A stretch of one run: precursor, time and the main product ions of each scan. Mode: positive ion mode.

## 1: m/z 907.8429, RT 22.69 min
Intense, > 30 % at m/z 589.566, 325.321, 308.295, 307.311.
Faint, ≤ 5 % at m/z 226.951.

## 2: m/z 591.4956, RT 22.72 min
Intense, > 30 % at m/z 591.494, 310.310, 308.294.
Moderate, 5–30 % at m/z 327.336, 325.319, 313.273, 309.327, 307.310.
Faint, ≤ 5 % at m/z 449.528, 409.837, 408.958, 338.151, 335.255, 133.086, 92.104, 89.060.

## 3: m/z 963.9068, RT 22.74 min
Intense, > 30 % at m/z 645.628, 381.384, 100.113.
Moderate, 5–30 % at m/z 663.542, 662.539, 364.357.
Faint, ≤ 5 % at m/z 594.234, 439.894, 242.912, 143.106, 117.139, 100.073, 92.111, 83.086.

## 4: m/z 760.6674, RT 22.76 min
Intense, > 30 % at m/z 301.060, 299.062, 184.073, 167.055, 91.058.
Moderate, 5–30 % at m/z 417.037, 415.036, 384.325, 361.026, 360.028, 359.029, 355.069, 346.974, 345.976, 344.974, 300.062, 285.009, 240.095, 239.095, 226.951, 226.042, 225.043, 216.923, 169.052, 168.056, 149.045, 125.000, 86.097.

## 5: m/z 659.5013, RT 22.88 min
Intense, > 30 % at m/z 591.494, 387.346, 386.341, 359.311, 358.311, 106.074, 105.070.
Moderate, 5–30 % at m/z 627.611, 385.330, 376.342, 360.319, 296.901, 218.130, 131.894, 97.021, 90.940.

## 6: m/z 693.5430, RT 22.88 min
Intense, > 30 % at m/z 693.540, 381.383.
Moderate, 5–30 % at m/z 675.674, 411.432, 226.952, 216.923, 200.953, 158.964, 100.112.
Faint, ≤ 5 % at m/z 291.051, 282.312, 175.228, 95.947, 90.977, 80.949.

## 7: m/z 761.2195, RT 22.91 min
Intense, > 30 % at m/z 184.073.
Moderate, 5–30 % at m/z 384.324, 361.027, 360.028, 359.027, 301.059, 300.062, 299.061, 239.095, 226.951, 216.922, 185.076, 167.055, 116.968, 91.058, 86.097.
Faint, ≤ 5 % at m/z 418.036, 416.039, 362.024, 346.977, 302.061, 241.092, 225.042, 195.036, 169.052, 168.055, 158.964, 90.977.

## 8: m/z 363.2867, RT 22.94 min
Intense, > 30 % at m/z 363.287, 158.964, 90.977.
Moderate, 5–30 % at m/z 226.951.
Faint, ≤ 5 % at m/z 321.240, 89.060.

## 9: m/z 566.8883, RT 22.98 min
Intense, > 30 % at m/z 311.313, 310.308, 283.282, 282.277, 226.951.
Moderate, 5–30 % at m/z 328.342, 327.337, 309.326, 300.307, 299.305, 281.295, 158.964, 90.977.
Faint, ≤ 5 % at m/z 312.315, 284.285.

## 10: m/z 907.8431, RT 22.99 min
Intense, > 30 % at m/z 325.321, 308.294, 307.310.
Moderate, 5–30 % at m/z 589.566.
Faint, ≤ 5 % at m/z 571.557.

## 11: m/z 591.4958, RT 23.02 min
Intense, > 30 % at m/z 591.495.
Moderate, 5–30 % at m/z 313.273, 310.310, 309.325, 308.294, 307.310.
Faint, ≤ 5 % at m/z 543.705, 404.793, 399.933, 335.254, 327.335, 325.321, 322.189, 211.087, 133.086, 89.060.

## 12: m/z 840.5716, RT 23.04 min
Intense, > 30 % at m/z 236.029, 184.073, 134.982.
Moderate, 5–30 % at m/z 226.952, 124.037.
Faint, ≤ 5 % at m/z 627.532, 605.549, 567.280, 258.141, 250.929, 176.897, 125.000, 86.097.

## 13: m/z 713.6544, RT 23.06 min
Intense, > 30 % at m/z 414.373, 384.326, 105.070.
Moderate, 5–30 % at m/z 431.400, 401.349, 386.341, 184.074, 131.085.
Faint, ≤ 5 % at m/z 701.027, 698.170, 657.208, 473.150, 444.213, 430.953, 412.358, 355.302, 184.796, 122.096, 117.070.

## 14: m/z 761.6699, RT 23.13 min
Intense, > 30 % at m/z 184.073.
Moderate, 5–30 % at m/z 301.061, 300.063, 299.061, 185.077, 167.055, 86.097.
Faint, ≤ 5 % at m/z 673.910, 385.327, 384.329, 362.026, 361.024, 239.094, 226.952, 225.043, 216.923, 200.954, 193.969, 187.021, 173.852, 158.963, 125.000, 91.058.

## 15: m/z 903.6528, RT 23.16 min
Intense, > 30 % at m/z 776.592, 652.599.
Moderate, 5–30 % at m/z 835.662, 612.602, 146.982, 86.097.
Faint, ≤ 5 % at m/z 732.789, 719.154, 550.278, 96.058, 87.069.

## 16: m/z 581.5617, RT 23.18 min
Intense, > 30 % at m/z 308.294, 282.279, 281.295.
Moderate, 5–30 % at m/z 563.550, 325.321, 307.311, 299.305.
Faint, ≤ 5 % at m/z 479.208, 334.779, 150.887.

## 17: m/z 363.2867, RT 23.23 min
Intense, > 30 % at m/z 363.287, 158.964, 90.977.
Faint, ≤ 5 % at m/z 321.240, 226.951, 149.024.

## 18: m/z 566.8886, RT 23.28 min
Intense, > 30 % at m/z 310.310, 282.279.
Moderate, 5–30 % at m/z 328.318, 311.315, 300.288, 283.284, 226.951, 158.964, 90.977.
Faint, ≤ 5 % at m/z 327.337, 309.326, 301.293, 299.304, 281.296, 95.086.

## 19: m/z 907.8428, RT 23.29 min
Intense, > 30 % at m/z 589.566, 325.321, 308.294, 307.311.

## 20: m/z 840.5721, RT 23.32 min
Intense, > 30 % at m/z 236.029, 134.982.
Moderate, 5–30 % at m/z 226.951, 184.073.
Faint, ≤ 5 % at m/z 627.529, 605.549, 576.428, 124.037.

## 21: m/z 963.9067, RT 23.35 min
Intense, > 30 % at m/z 645.629, 381.384, 100.113.
Moderate, 5–30 % at m/z 663.559, 662.552, 364.357.
Faint, ≤ 5 % at m/z 933.428, 661.546, 591.360, 509.049, 307.223, 294.092, 254.770, 117.139, 83.086.

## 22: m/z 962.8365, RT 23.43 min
Intense, > 30 % at m/z 662.561, 661.552.
Moderate, 5–30 % at m/z 323.256.
Faint, ≤ 5 % at m/z 339.292, 324.259, 317.764, 306.351, 269.278, 259.035, 149.133, 97.102, 95.086.

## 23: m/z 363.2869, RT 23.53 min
Intense, > 30 % at m/z 363.287, 158.964, 90.977.
Faint, ≤ 5 % at m/z 321.240, 226.951, 149.023, 89.060.

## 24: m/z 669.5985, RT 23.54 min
Intense, > 30 % at m/z 669.597, 386.341, 105.070.
Faint, ≤ 5 % at m/z 623.981, 424.822, 387.340, 384.325, 339.291, 308.295, 122.097, 106.074, 92.103.

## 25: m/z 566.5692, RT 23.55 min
Intense, > 30 % at m/z 310.310, 282.279.
Moderate, 5–30 % at m/z 328.320, 300.289, 226.951.
Faint, ≤ 5 % at m/z 311.315, 311.292, 283.287, 283.258, 158.964, 95.086, 90.977.

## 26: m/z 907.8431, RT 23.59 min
Intense, > 30 % at m/z 589.567, 325.321, 308.295, 307.310.
Faint, ≤ 5 % at m/z 226.952.

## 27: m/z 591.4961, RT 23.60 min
Intense, > 30 % at m/z 591.488, 310.310, 308.294.
Moderate, 5–30 % at m/z 327.336, 325.321, 309.327, 307.311.
Faint, ≤ 5 % at m/z 458.539, 405.086, 308.259, 200.953, 185.046, 180.916, 95.086, 91.936, 89.060.

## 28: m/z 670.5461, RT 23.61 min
Intense, > 30 % at m/z 670.544, 387.344, 386.342, 105.070.
Moderate, 5–30 % at m/z 589.563, 325.321, 308.294, 307.310, 262.922, 106.073.
Faint, ≤ 5 % at m/z 327.100, 273.310.

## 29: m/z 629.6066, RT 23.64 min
Intense, > 30 % at m/z 263.256, 262.253.
Moderate, 5–30 % at m/z 588.528, 288.921, 280.264, 250.253.
Faint, ≤ 5 % at m/z 400.067, 310.302, 281.264, 209.910, 109.101, 109.093, 95.086, 81.071.

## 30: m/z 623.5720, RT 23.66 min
Intense, > 30 % at m/z 325.322, 324.290, 323.305, 308.294, 307.310.
Moderate, 5–30 % at m/z 605.560, 587.548, 341.317, 324.326, 306.279.
Faint, ≤ 5 % at m/z 615.037, 305.295, 180.942, 92.100.

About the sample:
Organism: Homo sapiens
MS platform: Exactive (Thermo Scientific)
Study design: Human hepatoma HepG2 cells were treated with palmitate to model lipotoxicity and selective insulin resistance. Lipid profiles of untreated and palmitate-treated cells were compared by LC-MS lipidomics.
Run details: strain: HepG2; material: hepatoma cells; extract: chloroform/methanol; treatment: untreated control
Data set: MetaboLights MTBLS582 - GNPS Global Analyses of Selective Insulin Resistance in Hepatocytes due to Palmitate Lipotoxicity
